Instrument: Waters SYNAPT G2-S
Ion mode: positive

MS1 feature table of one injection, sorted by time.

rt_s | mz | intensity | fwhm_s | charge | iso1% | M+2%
185 | 774.6566 | 1.0e3 | 50 | - | - | -
185 | 818.6432 | 9.7e2 | 33 | - | - | -
190 | 796.5721 | 1.4e3 | 26 | - | - | -
190 | 800.5302 | 1.1e3 | 29 | - | - | -
190 | 580.2764 | 1.0e3 | 41 | - | - | -
190 | 227.1816 | 9.9e2 | 99 | - | - | -
190 | 445.2905 | 7.9e2 | 33 | - | - | -
190 | 185.1322 | 6.5e2 | 107 | - | - | -
193 | 767.5477 | 1.5e3 | 29 | - | - | -
193 | 548.2718 | 1.4e3 | 26 | - | - | -
193 | 548.3097 | 9.4e2 | 21 | - | - | -
193 | 207.0320 | 7.6e2 | 164 | - | - | -
193 | 195.1171 | 7.2e2 | 34 | - | - | -
193 | 396.1866 | 6.3e2 | 21 | - | - | -
198 | 530.3204 | 1.4e3 | 17 | - | - | -
198 | 704.5815 | 1.3e3 | 58 | - | - | -
198 | 191.0228 | 1.2e3 | 17 | - | - | -
198 | 159.1167 | 7.5e2 | 107 | - | - | -
198 | 214.2526 | 6.1e2 | 214 | - | - | -
198 | 239.1795 | 5.1e2 | 45 | - | - | -
202 | 475.2194 | 1.5e3 | 33 | - | - | -
202 | 706.1374 | 1.5e3 | 38 | - | - | -
202 | 359.2566 | 1.4e3 | 33 | - | - | -
202 | 531.3083 | 1.4e3 | 70 | - | - | -
202 | 223.1481 | 1.1e3 | 53 | - | - | -
202 | 515.3147 | 1.0e3 | 29 | - | - | -
202 | 445.2248 | 9.9e2 | 33 | - | - | -
202 | 483.2736 | 8.5e2 | 66 | - | - | -
202 | 145.1012 | 7.6e2 | 75 | - | - | -
207 | 484.2813 | 1.5e3 | 34 | - | - | -
207 | 762.6026 | 1.5e3 | 26 | - | - | -
207 | 460.2505 | 1.2e3 | 84 | - | - | -
207 | 812.6624 | 1.1e3 | 38 | - | - | -
207 | 508.2806 | 1.0e3 | 24 | - | - | -
207 | 752.2319 | 9.5e2 | 128 | - | - | -
207 | 338.2574 | 9.4e2 | 46 | - | - | -
210 | 508.3739 | 1.1e3 | 38 | - | - | -
214 | 596.2958 | 1.3e3 | 38 | - | - | -
214 | 429.2386 | 1.0e3 | 121 | - | - | -
214 | 814.6325 | 9.9e2 | 70 | - | - | -
214 | 831.6875 | 9.2e2 | 41 | - | - | -
214 | 518.2613 | 8.7e2 | 41 | - | - | -
214 | 516.2454 | 7.5e2 | 29 | - | - | -
214 | 197.1318 | 7.2e2 | 78 | - | - | -
214 | 760.6430 | 5.4e2 | 41 | - | - | -
219 | 462.2951 | 1.3e3 | 45 | - | - | -
219 | 655.5601 | 1.3e3 | 58 | - | - | -
219 | 153.1387 | 1.1e3 | 41 | - | - | -
219 | 583.2936 | 9.5e2 | 22 | - | - | -
219 | 115.0542 | 7.6e2 | 87 | - | - | -
219 | 459.4741 | 6.9e2 | 176 | - | - | -
219 | 641.5485 | 6.4e2 | 46 | - | - | -
219 | 179.0852 | 6.1e2 | 83 | - | - | -
222 | 837.7637 | 8.2e2 | 37 | - | - | -
222 | 119.0858 | 7.3e2 | 38 | - | - | -
222 | 798.5218 | 6.6e2 | 25 | - | - | -
227 | 452.2771 | 8.5e2 | 54 | - | - | -
227 | 479.2990 | 7.9e2 | 33 | - | - | -
227 | 237.1611 | 7.3e2 | 55 | - | - | -
227 | 340.2929 | 6.2e2 | 17 | - | - | -
231 | 530.3026 | 1.4e3 | 41 | - | - | -
231 | 624.5039 | 1.4e3 | 58 | - | - | -
231 | 486.5010 | 1.2e3 | 197 | - | - | -
231 | 781.5467 | 1.2e3 | 58 | - | - | -
231 | 613.5158 | 1.1e3 | 58 | - | - | -
231 | 220.1334 | 9.8e2 | 29 | - | - | -
231 | 288.2159 | 9.1e2 | 25 | - | - | -
231 | 309.2179 | 9.0e2 | 84 | - | - | -
231 | 597.4849 | 8.8e2 | 49 | - | - | -
231 | 614.1785 | 7.1e2 | 108 | - | - | -
231 | 846.4580 | 7.1e2 | 25 | - | - | -
231 | 484.2757 | 6.4e2 | 29 | - | - | -
231 | 728.2247 | 5.5e2 | 54 | - | - | -
231 | 131.0857 | 5.4e2 | 41 | - | - | -
236 | 320.9879 | 1.3e3 | 29 | - | - | -
236 | 837.2323 | 8.9e2 | 41 | - | - | -
236 | 830.4932 | 8.6e2 | 44 | - | - | -
236 | 476.2731 | 8.4e2 | 41 | - | - | -
236 | 781.1569 | 7.0e2 | 37 | - | - | -
236 | 605.5417 | 7.0e2 | 58 | - | - | -
239 | 343.0450 | 1.2e3 | 25 | - | - | -
239 | 149.0233 | 1.2e3 | 268 | - | - | -
239 | 356.9655 | 1.1e3 | 17 | - | - | -
239 | 357.0665 | 1.0e3 | 33 | - | - | -
239 | 820.3002 | 1.0e3 | 20 | - | - | -
239 | 612.2937 | 9.0e2 | 67 | - | - | -
239 | 268.2629 | 8.8e2 | 157 | - | - | -
239 | 358.9613 | 6.9e2 | 17 | - | - | -
239 | 740.5097 | 5.9e2 | 49 | - | - | -
239 | 293.2235 | 5.3e2 | 37 | - | - | -
243 | 812.6174 | 1.4e3 | 29 | - | - | -
243 | 803.2437 | 1.1e3 | 121 | - | - | -
243 | 722.5125 | 1.1e3 | 36 | - | - | -
243 | 327.0763 | 8.7e2 | 100 | - | - | -
243 | 789.6070 | 8.4e2 | 49 | - | - | -
243 | 213.1633 | 8.3e2 | 128 | - | - | -
243 | 237.1635 | 7.8e2 | 49 | - | - | -
243 | 166.0725 | 6.3e2 | 20 | - | - | -
243 | 417.0323 | 5.9e2 | 98 | - | - | -
243 | 756.5416 | 5.9e2 | 41 | - | - | -
243 | 745.5530 | 5.7e2 | 58 | - | - | -
243 | 631.5672 | 5.6e2 | 29 | - | - | -
243 | 208.0639 | 4.9e2 | 29 | - | - | -
248 | 751.2295 | 1.5e3 | 133 | - | - | -
248 | 578.5198 | 7.1e2 | 78 | - | - | -
248 | 171.1166 | 6.9e2 | 107 | - | - | -
248 | 654.5484 | 6.8e2 | 46 | - | - | -
248 | 793.5430 | 5.3e2 | 32 | - | - | -
248 | 241.1585 | 4.5e2 | 41 | - | - | -
251 | 788.5400 | 1.3e3 | 71 | - | - | -
251 | 199.1475 | 1.2e3 | 66 | - | - | -
251 | 536.2402 | 8.7e2 | 25 | - | - | -
251 | 221.0842 | 8.6e2 | 144 | - | - | -
251 | 643.2823 | 7.8e2 | 29 | - | - | -
251 | 597.3012 | 7.7e2 | 71 | - | - | -
251 | 211.1474 | 7.4e2 | 58 | - | - | -
251 | 155.0854 | 7.3e2 | 103 | - | - | -
251 | 413.2651 | 7.3e2 | 46 | - | - | -
251 | 343.2948 | 6.9e2 | 49 | - | - | -
251 | 142.0774 | 5.8e2 | 29 | - | - | -
251 | 347.1825 | 5.7e2 | 58 | - | - | -
251 | 323.1960 | 5.5e2 | 29 | - | - | -
251 | 759.6406 | 5.3e2 | 41 | - | - | -
251 | 239.1792 | 5.1e2 | 42 | - | - | -
251 | 650.1640 | 5.0e2 | 41 | - | - | -
251 | 253.1932 | 4.6e2 | 24 | - | - | -
256 | 560.2590 | 1.1e3 | 53 | - | - | -
256 | 183.1164 | 1.0e3 | 87 | - | - | -
256 | 789.6787 | 9.8e2 | 49 | - | - | -
256 | 141.0703 | 9.1e2 | 124 | - | - | -
256 | 152.0619 | 8.1e2 | 34 | - | - | -
256 | 169.1007 | 5.6e2 | 95 | - | - | -
256 | 152.1072 | 5.5e2 | 46 | - | - | -
256 | 119.0862 | 5.4e2 | 32 | - | - | -
260 | 727.2260 | 1.1e3 | 87 | - | - | -
260 | 744.5554 | 1.0e3 | 66 | - | - | -
260 | 165.0693 | 9.6e2 | 95 | - | - | -
260 | 126.0222 | 9.6e2 | 121 | - | - | -
260 | 274.2014 | 9.0e2 | 54 | - | - | -
260 | 195.1850 | 7.5e2 | 53 | - | - | -
260 | 673.3400 | 6.8e2 | 37 | - | - | -
260 | 210.1852 | 6.4e2 | 54 | - | - | -
260 | 143.0856 | 5.9e2 | 25 | - | - | -
260 | 138.0920 | 5.0e2 | 54 | - | - | -
265 | 811.5909 | 9.5e2 | 25 | - | - | -
265 | 790.5581 | 9.3e2 | 103 | - | - | -
265 | 225.1620 | 7.4e2 | 62 | - | - | -
265 | 762.5992 | 7.0e2 | 29 | - | - | -
265 | 789.5421 | 6.9e2 | 49 | - | - | -
265 | 177.0003 | 3.8e2 | 20 | - | - | -
268 | 780.1427 | 1.3e3 | 34 | - | - | -
268 | 478.2873 | 9.3e2 | 24 | - | - | -
268 | 135.0665 | 9.0e2 | 33 | - | - | -
268 | 785.5918 | 8.1e2 | 24 | - | - | -
268 | 810.5355 | 8.0e2 | 20 | - | - | -
268 | 804.2432 | 4.9e2 | 25 | - | - | -
268 | 195.1564 | 4.8e2 | 70 | - | - | -
272 | 196.9836 | 9.4e2 | 20 | - | - | -
272 | 551.6296 | 8.3e2 | 119 | - | - | -
272 | 219.0364 | 8.2e2 | 20 | - | - | -
272 | 130.1227 | 7.7e2 | 20 | - | - | -
272 | 629.3114 | 6.2e2 | 20 | - | - | -
272 | 137.3078 | 6.0e2 | 25 | - | - | -
272 | 181.0101 | 5.7e2 | 20 | - | - | -
272 | 234.9385 | 5.6e2 | 20 | - | - | -
272 | 834.5320 | 5.3e2 | 24 | - | - | -
272 | 791.5412 | 4.8e2 | 32 | - | - | -
272 | 427.3870 | 4.2e2 | 37 | - | - | -
272 | 430.0887 | 4.0e2 | 66 | - | - | -
272 | 734.5542 | 3.5e2 | 40 | - | - | -
276 | 180.0327 | 9.1e2 | 17 | - | - | -
276 | 137.2894 | 8.1e2 | 29 | - | - | -
276 | 368.4241 | 7.2e2 | 97 | - | - | -
276 | 526.3134 | 6.5e2 | 54 | - | - | -
276 | 224.1279 | 5.9e2 | 32 | - | - | -
276 | 343.9920 | 5.8e2 | 79 | - | - | -
276 | 137.2217 | 5.2e2 | 29 | - | - | -
280 | 577.5102 | 1.0e3 | 22 | - | - | -
280 | 550.6186 | 8.3e2 | 29 | - | - | -
280 | 125.0711 | 6.8e2 | 123 | - | - | -
280 | 295.0656 | 5.6e2 | 20 | - | - | -
280 | 296.2947 | 5.0e2 | 57 | - | - | -
280 | 137.2952 | 4.7e2 | 41 | - | - | -
280 | 228.1010 | 4.2e2 | 72 | - | - | -
285 | 348.3228 | 5.3e2 | 64 | - | - | -
285 | 285.3345 | 5.2e2 | 138 | - | - | -
288 | 763.2151 | 1.1e3 | 54 | 1 | 34 | -
293 | 154.0728 | 8.6e2 | 20 | - | - | -
293 | 283.0485 | 7.3e2 | 90 | - | - | -
293 | 464.9852 | 7.2e2 | 17 | - | - | -
293 | 576.5050 | 6.5e2 | 53 | - | - | -
293 | 113.0348 | 6.3e2 | 20 | - | - | -
293 | 814.5573 | 6.0e2 | 37 | - | - | -
293 | 604.5426 | 5.4e2 | 20 | - | - | -
293 | 605.5461 | 4.7e2 | 37 | - | - | -
293 | 150.0765 | 4.7e2 | 33 | - | - | -
297 | 341.0170 | 1.5e3 | 77 | - | - | -
297 | 340.0477 | 1.5e3 | 20 | - | - | -
297 | 391.0519 | 1.5e3 | 17 | - | - | -
297 | 497.0584 | 1.3e3 | 20 | - | - | -
297 | 336.0527 | 1.3e3 | 17 | - | - | -
297 | 416.0356 | 8.7e2 | 136 | - | - | -
297 | 450.0463 | 7.9e2 | 17 | - | - | -
297 | 837.2266 | 7.8e2 | 57 | 1 | 61 | -
297 | 466.9827 | 7.8e2 | 20 | - | - | -
297 | 177.0434 | 7.4e2 | 17 | - | - | -
297 | 268.9773 | 5.5e2 | 40 | - | - | -
297 | 521.9816 | 4.7e2 | 20 | - | - | -
297 | 324.9861 | 4.2e2 | 69 | - | - | -
300 | 371.0645 | 9.5e2 | 49 | - | - | -
300 | 282.0509 | 9.0e2 | 54 | - | - | -
300 | 429.0866 | 8.0e2 | 82 | - | - | -
300 | 342.0166 | 7.6e2 | 74 | - | - | -
300 | 391.2840 | 6.9e2 | 20 | - | - | -
300 | 689.1974 | 6.8e2 | 86 | - | - | -
300 | 721.5173 | 5.9e2 | 25 | - | - | -
300 | 353.2461 | 5.6e2 | 24 | - | - | -
300 | 411.9809 | 5.2e2 | 20 | - | - | -
300 | 415.2527 | 4.4e2 | 65 | - | - | -
300 | 149.0452 | 4.1e2 | 20 | - | - | -
300 | 145.1017 | 3.9e2 | 49 | - | - | -
300 | 371.1007 | 3.0e2 | 77 | - | - | -
305 | 261.1300 | 1.0e3 | 82 | - | - | -
305 | 666.3806 | 9.0e2 | 65 | - | - | -
305 | 357.0649 | 8.2e2 | 29 | - | - | -
305 | 601.5087 | 7.9e2 | 49 | - | - | -
305 | 520.3296 | 7.4e2 | 28 | - | - | -
305 | 177.1123 | 6.2e2 | 89 | - | - | -
305 | 343.0137 | 5.4e2 | 49 | - | - | -
305 | 585.3274 | 4.2e2 | 29 | - | - | -
305 | 371.2558 | 3.8e2 | 40 | - | - | -
305 | 174.0903 | 3.0e2 | 49 | - | - | -
309 | 212.1392 | 6.1e2 | 42 | - | - | -
309 | 297.0474 | 5.8e2 | 40 | - | - | -
309 | 371.2270 | 5.8e2 | 114 | - | - | -
309 | 297.2161 | 5.5e2 | 57 | - | - | -
309 | 349.1820 | 4.8e2 | 45 | - | - | -
309 | 503.1013 | 4.6e2 | 49 | - | - | -
309 | 796.7338 | 3.5e2 | 32 | - | - | -
309 | 608.3796 | 3.4e2 | 52 | - | - | -
309 | 187.1262 | 3.1e2 | 57 | - | - | -
309 | 718.5299 | 3.0e2 | 25 | - | - | -
313 | 310.1997 | 1.3e3 | 106 | - | - | -
313 | 621.2927 | 8.4e2 | 57 | - | - | -
313 | 258.1700 | 8.2e2 | 33 | - | - | -
313 | 664.4539 | 7.9e2 | 70 | - | - | -
313 | 331.2080 | 7.3e2 | 122 | - | - | -
313 | 515.5350 | 6.7e2 | 184 | - | - | -
313 | 305.1562 | 6.4e2 | 57 | - | - | -
313 | 563.2617 | 5.0e2 | 24 | - | - | -
317 | 218.9889 | 1.3e3 | 20 | - | - | -
317 | 320.1169 | 1.2e3 | 32 | - | - | -
317 | 197.0067 | 1.1e3 | 25 | - | - | -
317 | 124.0870 | 8.4e2 | 45 | - | - | -
317 | 294.1025 | 7.1e2 | 20 | - | - | -
317 | 306.3062 | 6.6e2 | 94 | - | - | -
317 | 666.3878 | 6.5e2 | 42 | - | - | -
317 | 206.1173 | 6.3e2 | 106 | - | - | -
317 | 374.2499 | 5.9e2 | 37 | - | - | -
317 | 191.0556 | 5.2e2 | 183 | - | - | -
317 | 210.1575 | 4.9e2 | 86 | - | - | -
317 | 763.1977 | 4.4e2 | 21 | - | - | -
317 | 252.1694 | 3.2e2 | 28 | - | - | -
322 | 181.1700 | 1.5e3 | 223 | - | - | -
322 | 273.1667 | 1.3e3 | 85 | - | - | -
322 | 160.1335 | 6.5e2 | 24 | - | - | -
322 | 125.1074 | 5.7e2 | 82 | - | - | -
322 | 346.3096 | 5.5e2 | 86 | - | - | -
322 | 347.1817 | 5.4e2 | 74 | - | - | -
322 | 667.3824 | 4.2e2 | 49 | - | - | -
322 | 242.2841 | 3.9e2 | 69 | - | - | -
322 | 163.0756 | 3.9e2 | 24 | - | - | -
322 | 239.1492 | 3.8e2 | 29 | - | - | -
322 | 253.1426 | 3.6e2 | 42 | - | - | -
322 | 105.0336 | 3.3e2 | 53 | - | - | -
325 | 308.1847 | 1.4e3 | 181 | - | - | -
325 | 813.6920 | 1.2e3 | 65 | - | - | -
325 | 334.3370 | 1.1e3 | 89 | - | - | -
325 | 751.2180 | 7.7e2 | 37 | - | - | -
325 | 226.1430 | 7.5e2 | 114 | - | - | -
325 | 195.1574 | 7.0e2 | 40 | - | - | -
325 | 388.3919 | 5.7e2 | 89 | - | - | -
325 | 149.0605 | 5.1e2 | 52 | - | - | -
325 | 306.1035 | 4.9e2 | 25 | - | - | -
325 | 489.3161 | 4.3e2 | 33 | - | - | -
325 | 838.2389 | 4.1e2 | 62 | - | - | -
325 | 459.2781 | 3.7e2 | 45 | - | - | -
325 | 173.0804 | 3.4e2 | 37 | - | - | -
325 | 121.0404 | 2.8e2 | 37 | - | - | -
329 | 277.1045 | 1.2e3 | 72 | - | - | -
329 | 706.1308 | 8.0e2 | 32 | - | - | -
329 | 752.2323 | 7.9e2 | 57 | - | - | -
329 | 139.1233 | 7.6e2 | 134 | - | - | -
329 | 280.1907 | 6.3e2 | 90 | - | - | -
329 | 374.2540 | 5.6e2 | 33 | - | - | -
329 | 327.0782 | 4.7e2 | 97 | - | - | -
329 | 286.3107 | 4.5e2 | 37 | - | - | -
329 | 166.1590 | 4.3e2 | 45 | - | - | -
329 | 363.3125 | 3.1e2 | 32 | - | - | -
334 | 639.2846 | 1.3e3 | 42 | - | - | -
334 | 707.1254 | 8.7e2 | 74 | - | - | -
334 | 212.2374 | 8.5e2 | 89 | - | - | -
334 | 322.2102 | 8.2e2 | 81 | - | - | -
334 | 114.8932 | 7.5e2 | 69 | - | - | -
334 | 348.3249 | 6.7e2 | 85 | - | - | -
334 | 623.3079 | 6.5e2 | 28 | - | - | -
334 | 194.1173 | 6.1e2 | 126 | - | - | -
334 | 227.1815 | 5.7e2 | 40 | - | - | -
334 | 689.1979 | 5.2e2 | 32 | - | - | -
334 | 223.2163 | 4.6e2 | 37 | - | - | -
334 | 710.2052 | 4.4e2 | 86 | - | - | -
334 | 785.5962 | 4.1e2 | 28 | - | - | -
334 | 693.1752 | 3.3e2 | 17 | - | - | -
334 | 810.7553 | 3.0e2 | 32 | - | - | -
337 | 112.8958 | 1.5e3 | 65 | - | - | -
337 | 258.2788 | 1.3e3 | 230 | - | - | -
337 | 779.1490 | 1.3e3 | 77 | - | - | -
337 | 780.1475 | 1.3e3 | 52 | 1 | 73 | 49
337 | 323.1956 | 8.4e2 | 77 | - | - | -
337 | 357.0677 | 7.0e2 | 28 | - | - | -
337 | 599.5073 | 6.6e2 | 40 | - | - | -
337 | 140.0020 | 6.0e2 | 74 | - | - | -
337 | 837.5519 | 5.9e2 | 40 | - | - | -
337 | 644.2900 | 5.8e2 | 21 | - | - | -
337 | 788.6820 | 5.3e2 | 25 | - | - | -
337 | 432.2797 | 4.9e2 | 33 | - | - | -
337 | 314.2792 | 4.7e2 | 28 | - | - | -
337 | 503.1086 | 4.1e2 | 52 | - | - | -
337 | 322.1330 | 3.9e2 | 37 | - | - | -
342 | 365.1556 | 1.2e3 | 85 | - | - | -
342 | 304.2108 | 8.4e2 | 45 | - | - | -
342 | 663.4583 | 8.0e2 | 33 | - | - | -
342 | 764.5108 | 7.0e2 | 28 | - | - | -
342 | 263.1367 | 5.8e2 | 24 | - | - | -
342 | 648.3265 | 5.6e2 | 21 | - | - | -
342 | 551.6320 | 5.5e2 | 85 | - | - | -
342 | 351.0987 | 5.4e2 | 49 | - | - | -
342 | 431.2727 | 5.1e2 | 57 | - | - | -
342 | 251.0467 | 4.5e2 | 77 | - | - | -
342 | 199.1480 | 3.2e2 | 44 | - | - | -
345 | 315.0970 | 1.5e3 | 25 | - | - | -
345 | 309.2168 | 1.4e3 | 85 | - | - | -
345 | 338.0856 | 1.3e3 | 20 | - | - | -
345 | 354.0601 | 1.2e3 | 20 | - | - | -
345 | 725.2266 | 1.2e3 | 62 | 1 | 71 | -
345 | 209.0487 | 1.2e3 | 20 | - | - | -
345 | 353.0533 | 9.4e2 | 20 | - | - | -
345 | 784.5885 | 8.1e2 | 32 | - | - | -
345 | 274.0937 | 8.0e2 | 15 | - | - | -
345 | 337.0791 | 7.4e2 | 20 | - | - | -
345 | 219.1869 | 6.4e2 | 183 | - | - | -
345 | 138.0914 | 6.3e2 | 82 | - | - | -
345 | 218.1067 | 5.1e2 | 45 | - | - | -
345 | 265.1119 | 4.6e2 | 62 | - | - | -
345 | 766.5239 | 4.3e2 | 37 | - | - | -
345 | 516.2465 | 3.5e2 | 17 | - | - | -
345 | 159.1166 | 3.3e2 | 25 | - | - | -
350 | 233.0783 | 1.2e3 | 65 | - | - | -
350 | 526.3144 | 9.3e2 | 33 | - | - | -
350 | 426.3203 | 8.8e2 | 37 | - | - | -
350 | 237.2320 | 5.5e2 | 86 | - | - | -
350 | 541.2575 | 4.1e2 | 28 | - | - | -
350 | 804.2380 | 3.9e2 | 70 | - | - | -
350 | 349.1832 | 3.6e2 | 28 | - | - | -
350 | 280.0955 | 3.5e2 | 37 | - | - | -
350 | 129.1021 | 2.8e2 | 25 | - | - | -
354 | 326.3778 | 1.2e3 | 230 | - | - | -
354 | 321.1301 | 1.1e3 | 69 | - | - | -
354 | 550.6324 | 8.8e2 | 65 | - | - | -
354 | 447.2487 | 7.9e2 | 12 | - | - | -
354 | 209.1651 | 5.8e2 | 40 | - | - | -
354 | 289.1427 | 5.0e2 | 20 | - | - | -
354 | 120.9824 | 5.0e2 | 29 | - | - | -
354 | 199.1800 | 4.8e2 | 139 | - | - | -
354 | 796.5238 | 4.7e2 | 49 | - | - | -
354 | 170.1284 | 4.6e2 | 57 | - | - | -
354 | 673.3378 | 4.3e2 | 110 | - | - | -
354 | 266.1372 | 3.9e2 | 24 | - | - | -
354 | 305.1837 | 3.7e2 | 37 | - | - | -
357 | 803.2453 | 1.5e3 | 78 | - | - | -
357 | 240.2686 | 1.5e3 | 143 | - | - | -
357 | 751.2309 | 1.4e3 | 53 | - | - | -
357 | 302.1959 | 1.3e3 | 20 | - | - | -
357 | 705.1293 | 1.2e3 | 60 | - | - | -
357 | 409.1826 | 8.0e2 | 126 | - | - | -
357 | 453.2089 | 7.1e2 | 65 | - | - | -
357 | 611.2559 | 6.7e2 | 37 | - | - | -
357 | 209.2012 | 6.5e2 | 90 | - | - | -
357 | 497.2342 | 5.0e2 | 37 | - | - | -
357 | 439.1945 | 4.9e2 | 77 | - | - | -
357 | 734.5744 | 4.8e2 | 40 | - | - | -
357 | 727.2190 | 4.3e2 | 29 | 1 | 72 | -
357 | 283.1722 | 3.9e2 | 74 | - | - | -
357 | 614.3075 | 3.8e2 | 33 | - | - | -
357 | 770.5589 | 3.7e2 | 65 | - | - | -
357 | 225.1603 | 3.4e2 | 60 | - | - | -
362 | 584.2345 | 1.5e3 | 20 | - | - | -
362 | 182.1905 | 1.4e3 | 77 | - | - | -
362 | 287.2360 | 1.4e3 | 25 | - | - | -
362 | 203.1800 | 1.2e3 | 28 | - | - | -
